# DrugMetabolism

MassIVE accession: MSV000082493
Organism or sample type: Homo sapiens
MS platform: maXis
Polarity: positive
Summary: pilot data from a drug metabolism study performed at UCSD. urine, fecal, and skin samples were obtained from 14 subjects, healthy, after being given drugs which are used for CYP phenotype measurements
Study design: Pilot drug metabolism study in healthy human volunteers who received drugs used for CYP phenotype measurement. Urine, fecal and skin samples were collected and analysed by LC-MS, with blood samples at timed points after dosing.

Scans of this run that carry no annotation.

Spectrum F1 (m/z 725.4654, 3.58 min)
    (128.062) 7
    (183.014) 5
    (212.982) 4
    (289.132) 6
    (315.381) 4
    (331.185) 5
    (359.022) 6
    (373.061) 4
    (423.077) 8
    (427.744) 11
    (486.906) 7
    (539.928) 5
    (547.018) 5
    (573.368) 9
    (576.230) 5
    (576.779) 9
    (580.784) 8
    (587.782) 4
    (596.050) 4
    (604.181) 8
    (613.179) 5
    (620.755) 4
    (623.990) 5
    (628.987) 4
    (631.344) 4
    (634.884) 4
    (638.079) 7
    (643.128) 7
    (650.910) 4
    (659.267) 4
    (679.962) 8
    (689.013) 7
    (706.137) 4
    (722.211) 7
    (723.327) 7
    (725.465) 100

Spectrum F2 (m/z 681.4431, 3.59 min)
    (165.080) 11
    (172.106) 6
    (214.989) 7
    (222.009) 8
    (224.113) 12
    (239.096) 9
    (271.101) 7
    (273.104) 10
    (291.280) 7
    (297.130) 11
    (299.149) 10
    (340.800) 8
    (348.986) 9
    (354.132) 7
    (356.105) 9
    (368.969) 7
    (418.021) 8
    (434.851) 9
    (466.122) 9
    (479.049) 9
    (479.092) 9
    (517.109) 8
    (522.948) 9
    (549.145) 10
    (564.114) 8
    (566.747) 10
    (616.972) 8
    (622.792) 11
    (635.285) 8
    (638.226) 9
    (639.000) 7
    (646.153) 8
    (650.282) 7
    (657.227) 9
    (678.371) 8
    (681.442) 100

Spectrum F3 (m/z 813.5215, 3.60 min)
    (83.021) 9
    (95.084) 9
    (172.021) 11
    (195.098) 7
    (299.134) 7
    (308.966) 8
    (317.087) 11
    (336.900) 6
    (347.098) 8
    (358.934) 6
    (373.066) 10
    (375.148) 9
    (404.785) 6
    (423.088) 15
    (429.198) 8
    (449.227) 7
    (474.957) 6
    (503.102) 9
    (522.952) 8
    (626.198) 10
    (634.945) 6
    (679.029) 9
    (689.209) 7
    (692.084) 7
    (695.405) 6
    (708.339) 7
    (719.131) 7
    (728.639) 6
    (750.294) 9
    (752.819) 11
    (757.052) 8
    (773.105) 10
    (779.172) 7
    (809.845) 9
    (811.414) 8
    (813.515) 100

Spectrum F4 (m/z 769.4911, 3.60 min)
    (201.123) 5
    (238.853) 6
    (269.958) 4
    (292.912) 7
    (314.677) 7
    (320.899) 7
    (325.125) 5
    (335.045) 5
    (337.085) 4
    (347.097) 4
    (378.118) 8
    (424.226) 6
    (436.130) 5
    (486.885) 6
    (489.920) 5
    (497.037) 7
    (509.229) 9
    (551.008) 6
    (568.066) 6
    (583.209) 4
    (595.087) 5
    (604.887) 7
    (622.839) 6
    (637.018) 6
    (644.007) 4
    (664.362) 7
    (676.011) 7
    (676.051) 7
    (705.944) 5
    (708.245) 5
    (720.174) 5
    (744.878) 8
    (749.127) 9
    (763.360) 4
    (767.477) 10
    (769.488) 100

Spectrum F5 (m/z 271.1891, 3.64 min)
    (139.016) 4
    (153.159) 5
    (183.066) 5
    (195.138) 10
    (211.167) 3
    (217.154) 5
    (223.059) 4
    (225.065) 7
    (237.181) 5
    (253.178) 5
    (271.187) 100

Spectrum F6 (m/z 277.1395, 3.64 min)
    (105.933) 26
    (184.096) 11
    (199.166) 13
    (275.275) 9
    (277.142) 100

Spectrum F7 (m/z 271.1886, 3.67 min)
    (83.084) 7
    (84.957) 8
    (86.994) 9
    (95.084) 10
    (149.128) 10
    (196.084) 7
    (201.051) 10
    (211.092) 10
    (253.187) 7
    (255.150) 5
    (256.263) 26
    (258.819) 12
    (271.187) 100

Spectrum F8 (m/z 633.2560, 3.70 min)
    (136.073) 8
    (150.825) 6
    (153.099) 8
    (215.122) 7
    (217.103) 8
    (228.943) 7
    (239.120) 6
    (245.084) 6
    (255.112) 9
    (271.148) 7
    (281.089) 7
    (292.146) 8
    (299.140) 37
    (300.141) 9
    (313.121) 7
    (325.916) 7
    (327.102) 12
    (343.149) 8
    (358.278) 6
    (399.166) 10
    (427.159) 6
    (429.166) 12
    (431.169) 7
    (453.263) 6
    (454.189) 7
    (454.255) 6
    (459.355) 14
    (472.269) 6
    (489.020) 8
    (552.240) 7
    (570.270) 6
    (591.012) 6
    (603.190) 6
    (623.003) 6
    (631.241) 6
    (633.255) 100

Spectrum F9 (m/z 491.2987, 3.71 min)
    (85.065) 12
    (107.088) 11
    (191.130) 11
    (200.102) 13
    (285.018) 13
    (307.116) 14
    (310.776) 7
    (334.863) 9
    (372.150) 8
    (386.930) 12
    (388.792) 13
    (414.272) 7
    (421.041) 8
    (432.244) 11
    (443.147) 7
    (468.147) 14
    (488.302) 6
    (489.316) 8
    (489.353) 8
    (491.303) 100

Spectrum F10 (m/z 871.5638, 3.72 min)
    (314.922) 7
    (369.034) 14
    (382.833) 8
    (415.923) 8
    (419.024) 18
    (469.244) 8
    (474.900) 8
    (508.759) 7
    (536.071) 8
    (584.135) 6
    (585.145) 11
    (592.323) 9
    (621.184) 8
    (627.174) 11
    (644.974) 8
    (675.319) 8
    (677.270) 6
    (681.977) 9
    (687.350) 10
    (696.930) 11
    (697.998) 6
    (736.298) 6
    (744.046) 7
    (746.103) 7
    (774.383) 9
    (790.963) 9
    (791.097) 9
    (810.259) 6
    (813.866) 12
    (828.931) 9
    (834.703) 8
    (855.103) 6
    (859.411) 7
    (868.718) 24
    (869.161) 6
    (871.559) 100

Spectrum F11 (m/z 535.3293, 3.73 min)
    (80.947) 21
    (103.080) 18
    (104.078) 17
    (114.062) 15
    (114.921) 13
    (134.089) 13
    (191.127) 14
    (205.194) 10
    (213.144) 20
    (251.052) 19
    (278.099) 10
    (335.111) 11
    (341.114) 10
    (341.169) 13
    (352.864) 17
    (361.247) 11
    (370.958) 10
    (372.225) 14
    (399.493) 15
    (428.199) 13
    (430.959) 12
    (438.168) 15
    (439.013) 10
    (446.288) 11
    (474.231) 10
    (482.023) 14
    (488.283) 10
    (493.225) 11
    (497.067) 12
    (511.125) 13
    (511.232) 14
    (532.816) 14
    (533.156) 14
    (533.334) 16
    (533.783) 22
    (535.326) 100

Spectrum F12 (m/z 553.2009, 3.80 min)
    (89.061) 12
    (103.075) 9
    (119.068) 10
    (143.083) 10
    (145.101) 7
    (176.094) 9
    (199.119) 10
    (295.283) 4
    (297.099) 5
    (297.187) 4
    (309.190) 7
    (325.904) 6
    (341.166) 7
    (346.883) 6
    (349.030) 8
    (377.176) 56
    (378.177) 9
    (381.265) 6
    (392.214) 8
    (399.148) 8
    (432.967) 6
    (443.516) 9
    (451.147) 9
    (453.173) 6
    (459.171) 5
    (459.854) 8
    (487.200) 11
    (505.227) 5
    (506.248) 8
    (515.214) 9
    (517.049) 6
    (520.304) 8
    (527.038) 4
    (551.108) 4
    (553.205) 100

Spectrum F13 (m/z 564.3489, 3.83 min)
    (81.028) 8
    (89.050) 8
    (103.075) 7
    (191.126) 7
    (207.102) 7
    (224.134) 7
    (234.055) 5
    (235.156) 8
    (307.146) 4
    (332.268) 6
    (333.182) 8
    (335.080) 5
    (336.892) 6
    (351.289) 7
    (395.265) 5
    (397.194) 6
    (398.876) 9
    (398.994) 5
    (472.993) 4
    (483.047) 7
    (489.074) 5
    (503.096) 7
    (504.896) 7
    (506.951) 4
    (517.142) 6
    (518.055) 7
    (519.182) 5
    (520.955) 5
    (522.233) 4
    (545.087) 7
    (561.288) 6
    (561.383) 4
    (562.355) 5
    (564.345) 100

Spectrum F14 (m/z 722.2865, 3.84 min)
    (99.985) 6
    (101.095) 5
    (238.910) 5
    (261.204) 4
    (273.125) 5
    (299.137) 100
    (299.359) 5
    (301.146) 14
    (324.652) 4
    (365.250) 4
    (406.148) 8
    (407.152) 7
    (408.134) 6
    (418.141) 78
    (419.008) 4
    (419.155) 17
    (420.140) 8
    (436.155) 15
    (453.755) 4
    (505.086) 4
    (543.142) 4
    (559.259) 4
    (597.936) 5
    (611.046) 4
    (618.206) 4
    (657.034) 4
    (681.299) 5
    (692.101) 4
    (704.177) 4
    (704.282) 19
    (705.250) 9
    (705.292) 15
    (706.259) 4
    (717.751) 5
    (718.928) 6
    (720.427) 5

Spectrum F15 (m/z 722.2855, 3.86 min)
    (82.944) 5
    (129.065) 6
    (197.125) 5
    (235.090) 6
    (265.272) 6
    (269.125) 7
    (272.146) 6
    (287.141) 9
    (287.976) 8
    (288.172) 5
    (299.138) 100
    (300.138) 9
    (315.134) 5
    (323.295) 6
    (332.099) 5
    (406.153) 7
    (418.140) 50
    (419.152) 12
    (420.141) 7
    (436.156) 13
    (442.978) 5
    (447.226) 7
    (464.218) 5
    (545.320) 7
    (574.988) 5
    (611.010) 6
    (629.133) 6
    (640.036) 5
    (647.026) 5
    (654.153) 5
    (677.001) 6
    (687.315) 5
    (704.281) 26
    (705.277) 10
    (706.220) 7
    (718.933) 6

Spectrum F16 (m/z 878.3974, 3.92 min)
    (299.147) 4
    (308.125) 100
    (309.135) 30
    (310.131) 3
    (326.133) 17
    (327.138) 5
    (350.165) 4
    (532.155) 3
    (591.117) 3
    (593.188) 3
    (593.273) 30
    (594.266) 5
    (775.750) 4

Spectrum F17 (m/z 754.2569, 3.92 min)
    (125.999) 4
    (135.001) 3
    (199.087) 5
    (253.130) 5
    (267.119) 4
    (269.101) 6
    (285.120) 5
    (286.128) 26
    (287.125) 4
    (299.139) 100
    (300.144) 19
    (347.205) 3
    (450.112) 21
    (451.116) 11
    (454.061) 4
    (456.111) 5
    (456.987) 4
    (466.867) 4
    (468.125) 18
    (508.794) 4
    (510.973) 4
    (559.266) 4
    (569.239) 6
    (584.269) 83
    (585.225) 5
    (585.269) 19
    (586.267) 5
    (598.215) 5
    (627.422) 4
    (680.881) 4
    (715.304) 5
    (727.540) 4
    (736.247) 16
    (737.273) 4
    (739.273) 4
    (754.247) 8

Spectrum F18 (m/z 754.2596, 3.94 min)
    (211.096) 4
    (213.126) 4
    (227.119) 10
    (237.165) 5
    (252.198) 4
    (258.071) 5
    (273.137) 6
    (286.131) 16
    (287.137) 8
    (297.125) 5
    (299.137) 100
    (300.065) 5
    (300.142) 27
    (301.153) 4
    (318.101) 4
    (331.117) 4
    (334.859) 4
    (422.330) 5
    (438.116) 6
    (439.130) 6
    (450.124) 16
    (456.122) 7
    (468.125) 21
    (470.129) 5
    (561.844) 5
    (569.205) 4
    (569.245) 4
    (571.876) 4
    (584.207) 6
    (584.262) 99
    (585.266) 59
    (586.277) 12
    (598.000) 6
    (719.003) 4
    (736.257) 6
    (737.250) 7

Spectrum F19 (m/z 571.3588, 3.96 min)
    (89.060) 7
    (90.066) 12
    (145.089) 17
    (173.131) 13
    (177.121) 6
    (188.918) 8
    (191.125) 8
    (205.145) 5
    (267.182) 8
    (271.152) 9
    (281.149) 6
    (290.788) 6
    (291.229) 8
    (293.195) 8
    (295.163) 8
    (332.312) 10
    (396.342) 5
    (401.886) 7
    (412.891) 9
    (419.182) 5
    (432.785) 6
    (433.219) 7
    (440.946) 7
    (443.054) 7
    (445.333) 9
    (461.006) 5
    (472.137) 8
    (506.253) 8
    (512.844) 7
    (523.578) 8
    (531.018) 10
    (546.037) 10
    (546.826) 8
    (559.239) 7
    (568.346) 11
    (571.356) 100

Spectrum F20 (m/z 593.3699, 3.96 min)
    (133.085) 15
    (147.103) 11
    (179.179) 9
    (194.050) 10
    (217.070) 7
    (269.194) 15
    (270.937) 10
    (308.127) 30
    (321.206) 22
    (323.031) 5
    (326.137) 8
    (411.281) 9
    (461.121) 7
    (461.819) 7
    (465.126) 10
    (473.235) 14
    (483.286) 14
    (490.688) 10
    (490.999) 10
    (506.768) 8
    (511.168) 7
    (511.996) 5
    (513.195) 6
    (521.034) 9
    (531.958) 10
    (532.308) 10
    (533.071) 8
    (535.086) 11
    (544.990) 7
    (551.732) 12
    (582.389) 9
    (584.375) 5
    (590.861) 9
    (591.387) 6
    (593.366) 100

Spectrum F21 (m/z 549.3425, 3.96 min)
    (90.060) 7
    (91.063) 6
    (115.076) 10
    (147.105) 5
    (165.101) 7
    (177.110) 6
    (187.112) 19
    (205.142) 10
    (257.107) 10
    (262.891) 11
    (337.121) 6
    (337.304) 5
    (341.116) 5
    (344.850) 8
    (355.219) 4
    (359.141) 6
    (359.221) 5
    (430.846) 7
    (432.848) 7
    (444.752) 5
    (446.270) 5
    (458.199) 8
    (462.156) 6
    (468.187) 9
    (470.101) 9
    (494.436) 5
    (512.166) 5
    (513.353) 5
    (513.813) 6
    (530.189) 7
    (531.191) 12
    (531.329) 5
    (547.149) 5
    (547.254) 9
    (547.365) 7
    (549.342) 100

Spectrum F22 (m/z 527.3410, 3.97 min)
    (80.951) 56
    (105.078) 66
    (133.086) 61
    (134.089) 100
    (147.090) 51
    (159.099) 66
    (183.992) 68
    (205.149) 39
    (229.044) 61
    (247.157) 93
    (280.140) 68
    (283.223) 78
    (291.110) 83
    (293.199) 51
    (301.674) 95
    (311.061) 61
    (332.955) 61
    (341.134) 51
    (348.826) 68
    (349.990) 83
    (363.207) 93
    (388.338) 59
    (396.177) 93
    (398.719) 59
    (402.836) 46
    (452.123) 56
    (465.119) 59
    (484.168) 93
    (492.122) 56
    (497.220) 63
    (501.000) 59
    (511.073) 61
    (516.309) 39
    (524.316) 93
    (525.651) 85

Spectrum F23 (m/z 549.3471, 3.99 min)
    (118.058) 11
    (267.193) 7
    (299.104) 9
    (323.168) 11
    (337.081) 6
    (343.928) 11
    (344.128) 9
    (353.303) 10
    (363.996) 8
    (373.661) 12
    (378.203) 6
    (381.103) 10
    (384.052) 7
    (399.065) 7
    (401.173) 7
    (428.835) 8
    (432.996) 9
    (437.185) 7
    (441.158) 6
    (454.063) 12
    (455.211) 10
    (456.999) 11
    (463.100) 7
    (467.897) 9
    (488.029) 9
    (509.262) 12
    (510.054) 6
    (524.131) 7
    (526.070) 7
    (529.210) 30
    (530.202) 10
    (531.192) 11
    (547.216) 13
    (547.272) 9
    (547.339) 10
    (549.346) 100

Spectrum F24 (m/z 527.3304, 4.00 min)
    (85.066) 10
    (101.051) 9
    (101.060) 11
    (116.082) 13
    (127.073) 13
    (129.086) 10
    (133.090) 10
    (151.144) 10
    (227.183) 12
    (239.114) 13
    (250.174) 9
    (269.139) 9
    (287.161) 10
    (293.209) 14
    (293.916) 9
    (296.927) 9
    (314.084) 9
    (325.183) 9
    (348.306) 9
    (350.269) 8
    (351.166) 13
    (352.053) 8
    (355.976) 9
    (368.804) 8
    (399.231) 10
    (455.064) 8
    (473.144) 9
    (484.975) 8
    (489.367) 12
    (489.813) 8
    (491.294) 10
    (524.260) 10
    (525.280) 13
    (525.646) 13
    (525.821) 12
    (527.328) 100

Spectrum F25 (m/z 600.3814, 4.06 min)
    (103.072) 20
    (142.936) 10
    (147.090) 6
    (154.109) 12
    (161.114) 8
    (190.140) 14
    (191.124) 7
    (193.147) 6
    (251.102) 9
    (274.893) 10
    (312.693) 11
    (313.196) 9
    (323.114) 9
    (324.939) 10
    (326.036) 6
    (356.958) 10
    (371.112) 10
    (420.259) 10
    (421.319) 10
    (421.863) 9
    (440.861) 8
    (466.098) 9
    (467.832) 6
    (515.204) 8
    (530.126) 10
    (534.148) 6
    (536.854) 7
    (555.004) 6
    (555.033) 9
    (557.804) 9
    (562.813) 6
    (569.194) 9
    (588.374) 10
    (597.334) 9
    (598.275) 8
    (600.379) 100

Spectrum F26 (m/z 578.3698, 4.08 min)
    (103.075) 12
    (133.079) 10
    (147.103) 7
    (191.127) 10
    (205.143) 18
    (213.105) 6
    (243.079) 14
    (243.211) 8
    (276.981) 11
    (293.147) 7
    (306.869) 7
    (368.905) 14
    (369.213) 11
    (371.273) 10
    (377.229) 8
    (386.171) 7
    (420.179) 11
    (420.228) 8
    (431.001) 7
    (440.493) 10
    (444.819) 6
    (453.161) 8
    (459.108) 6
    (463.094) 8
    (465.893) 12
    (471.112) 7
    (497.334) 8
    (501.135) 8
    (505.275) 8
    (517.305) 8
    (535.814) 8
    (542.331) 8
    (543.537) 7
    (575.373) 11
    (576.256) 13
    (578.364) 100

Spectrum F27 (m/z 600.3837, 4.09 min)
    (89.058) 10
    (147.102) 10
    (149.055) 6
    (161.082) 9
    (163.112) 10
    (179.179) 12
    (191.127) 9
    (257.210) 7
    (277.192) 5
    (279.180) 8
    (299.128) 7
    (311.151) 14
    (331.099) 5
    (353.118) 6
    (385.351) 6
    (398.916) 5
    (401.276) 6
    (404.279) 7
    (404.881) 10
    (415.266) 8
    (420.835) 7
    (462.941) 8
    (494.787) 13
    (517.360) 8
    (523.296) 8
    (533.107) 8
    (537.063) 10
    (537.107) 7
    (541.882) 8
    (547.101) 10
    (552.961) 7
    (557.240) 6
    (573.247) 6
    (576.983) 9
    (598.337) 8
    (600.379) 100

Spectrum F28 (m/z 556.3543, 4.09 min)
    (89.059) 10
    (95.087) 12
    (101.063) 8
    (103.078) 11
    (115.077) 10
    (117.091) 8
    (148.105) 8
    (159.137) 10
    (164.920) 9
    (180.103) 8
    (205.144) 7
    (223.133) 9
    (231.055) 7
    (233.083) 13
    (251.033) 7
    (334.832) 6
    (334.945) 6
    (364.942) 11
    (367.021) 7
    (383.091) 6
    (388.971) 7
    (415.008) 8
    (415.834) 8
    (423.988) 7
    (459.850) 8
    (479.089) 6
    (485.257) 10
    (500.258) 8
    (514.961) 15
    (520.953) 6
    (521.092) 8
    (542.392) 7
    (547.315) 9
    (553.351) 11
    (554.334) 6
    (556.352) 100

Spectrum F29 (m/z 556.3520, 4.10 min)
    (117.090) 35
    (133.089) 26
    (175.025) 37
    (177.995) 29
    (182.910) 28
    (204.143) 28
    (249.150) 22
    (268.865) 29
    (279.193) 32
    (291.980) 15
    (294.935) 18
    (332.255) 24
    (367.113) 36
    (376.205) 18
    (383.169) 37
    (398.270) 36
    (426.446) 32
    (457.310) 23
    (459.015) 46
    (462.961) 30
    (489.881) 22
    (490.542) 67
    (495.052) 25
    (496.238) 16
    (512.148) 15
    (523.483) 40
    (537.271) 23
    (553.149) 32
    (554.149) 17
    (554.335) 32
    (556.350) 100

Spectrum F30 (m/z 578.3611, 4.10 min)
    (89.058) 14
    (103.991) 7
    (104.076) 7
    (133.082) 12
    (134.020) 12
    (177.112) 10
    (180.885) 7
    (206.147) 9
    (259.121) 10
    (297.009) 10
    (355.160) 10
    (376.977) 6
    (390.894) 6
    (405.165) 7
    (421.225) 7
    (450.999) 6
    (457.096) 8
    (458.829) 6
    (468.232) 5
    (469.132) 12
    (495.016) 10
    (499.897) 6
    (513.128) 7
    (533.312) 10
    (536.136) 6
    (547.336) 7
    (547.755) 11
    (551.918) 6
    (555.182) 9
    (560.395) 9
    (574.243) 11
    (575.362) 10
    (576.233) 9
    (576.355) 5
    (578.355) 100

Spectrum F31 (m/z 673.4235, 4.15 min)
    (77.059) 8
    (147.102) 13
    (149.106) 8
    (185.115) 11
    (196.863) 8
    (224.996) 11
    (276.175) 10
    (323.222) 9
    (359.166) 6
    (359.270) 6
    (442.792) 8
    (447.254) 5
    (459.972) 6
    (462.681) 7
    (486.817) 7
    (501.080) 4
    (540.209) 8
    (554.957) 7
    (563.313) 7
    (574.209) 10
    (588.817) 5
    (597.126) 10
    (614.209) 6
    (623.424) 4
    (635.408) 7
    (671.310) 12
    (671.386) 5
    (671.875) 9
    (673.423) 100

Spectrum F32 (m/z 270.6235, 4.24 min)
    (129.889) 68
    (135.114) 87
    (150.930) 79
    (174.137) 63
    (187.229) 68
    (215.139) 100
    (254.240) 42

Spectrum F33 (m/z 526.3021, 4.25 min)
    (89.056) 11
    (135.126) 12
    (142.937) 11
    (143.069) 11
    (150.134) 12
    (155.094) 15
    (158.091) 14
    (159.118) 9
    (175.024) 13
    (175.108) 9
    (176.112) 10
    (176.992) 9
    (189.090) 14
    (214.165) 10
    (216.065) 12
    (216.133) 13
    (218.155) 8
    (227.182) 11
    (287.139) 9
    (311.221) 8
    (353.269) 8
    (354.281) 18
    (356.289) 8
    (361.233) 14
    (385.278) 100
    (386.274) 31
    (387.284) 18
    (388.294) 11
    (413.276) 8
    (463.248) 12
    (481.224) 39
    (500.108) 12
    (508.286) 14
    (509.367) 12
    (523.380) 8
    (524.294) 25

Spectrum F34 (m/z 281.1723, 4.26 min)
    (81.064) 5
    (82.943) 6
    (178.044) 7
    (207.152) 7
    (235.173) 7
    (263.245) 11
    (272.151) 12
    (281.175) 100

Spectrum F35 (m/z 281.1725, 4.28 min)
    (111.114) 4
    (140.007) 5
    (164.151) 4
    (198.971) 3
    (207.218) 4
    (216.201) 4
    (220.136) 6
    (223.127) 20
    (224.139) 3
    (225.909) 2
    (247.234) 5
    (265.133) 5
    (281.171) 100

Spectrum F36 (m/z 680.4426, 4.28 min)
    (103.073) 10
    (129.095) 22
    (131.072) 10
    (135.001) 8
    (145.121) 9
    (147.103) 15
    (165.097) 11
    (175.133) 9
    (191.130) 10
    (199.024) 9
    (216.135) 17
    (227.163) 13
    (239.951) 12
    (241.111) 15
    (242.153) 11
    (381.236) 9
    (390.995) 15
    (406.203) 8
    (412.700) 10
    (432.733) 12
    (471.307) 9
    (472.114) 12
    (486.976) 8
    (491.135) 10
    (493.258) 8
    (510.873) 9
    (519.030) 9
    (520.237) 8
    (547.100) 11
    (558.854) 9
    (595.039) 9
    (597.205) 9
    (630.320) 9
    (654.826) 13
    (678.444) 9
    (680.433) 100

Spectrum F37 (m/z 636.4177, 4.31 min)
    (103.073) 62
    (117.091) 57
    (186.100) 77
    (191.122) 85
    (205.152) 49
    (249.043) 43
    (249.170) 83
    (287.194) 62
    (290.826) 60
    (291.195) 51
    (339.230) 66
    (360.883) 89
    (367.129) 57
    (369.003) 53
    (401.261) 38
    (413.260) 68
    (437.199) 70
    (451.036) 53
    (464.783) 43
    (475.302) 40
    (522.167) 68
    (528.213) 51
    (529.084) 68
    (530.812) 72
    (532.728) 68
    (555.073) 49
    (574.250) 45
    (575.916) 57
    (577.203) 40
    (582.884) 62
    (598.958) 62
    (600.877) 51
    (608.133) 64
    (633.145) 49
    (634.318) 92
    (634.386) 100

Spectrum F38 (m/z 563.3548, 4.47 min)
    (83.022) 11
    (103.073) 12
    (144.016) 11
    (192.914) 10
    (205.046) 12
    (220.139) 10
    (222.858) 11
    (232.975) 9
    (253.105) 13
    (274.129) 10
    (293.210) 11
    (301.178) 9
    (334.207) 8
    (335.233) 17
    (357.202) 9
    (372.757) 11
    (379.182) 8
    (417.238) 8
    (426.940) 6
    (431.933) 8
    (459.102) 9
    (460.859) 9
    (463.030) 6
    (484.271) 10
    (497.188) 10
    (503.096) 7
    (507.293) 13
    (519.103) 9
    (544.341) 12
    (548.310) 9
    (560.446) 8
    (560.856) 13
    (563.359) 100

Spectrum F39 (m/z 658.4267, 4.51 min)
    (87.097) 64
    (137.098) 81
    (177.112) 72
    (188.122) 87
    (230.146) 70
    (302.249) 62
    (319.255) 81
    (329.190) 75
    (335.147) 70
    (346.014) 53
    (355.147) 55
    (368.236) 89
    (377.165) 60
    (386.197) 51
    (393.244) 75
    (409.235) 57
    (414.772) 70
    (457.284) 70
    (461.104) 60
    (471.139) 60
    (483.346) 60
    (502.657) 55
    (506.945) 60
    (507.804) 72
    (510.862) 55
    (530.111) 70
    (535.319) 70
    (552.155) 53
    (552.869) 51
    (585.182) 68
    (609.131) 57
    (618.410) 100
    (629.344) 57
    (636.357) 55
    (649.526) 53
    (655.916) 53

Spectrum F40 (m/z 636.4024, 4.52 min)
    (87.079) 16
    (89.058) 24
    (131.101) 13
    (145.123) 14
    (159.119) 13
    (187.130) 9
    (214.993) 15
    (246.748) 14
    (259.171) 22
    (278.935) 12
    (319.223) 9
    (321.229) 12
    (337.233) 10
    (351.162) 14
    (361.215) 10
    (414.773) 10
    (425.265) 13
    (439.294) 17
    (458.888) 12
    (477.288) 9
    (478.702) 9
    (492.824) 9
    (518.896) 12
    (535.720) 11
    (550.731) 12
    (555.759) 9
    (587.250) 9
    (603.401) 13
    (604.379) 12
    (615.847) 10
    (623.387) 9
    (628.389) 14
    (633.399) 12
    (633.928) 9
    (634.408) 13
    (636.409) 100
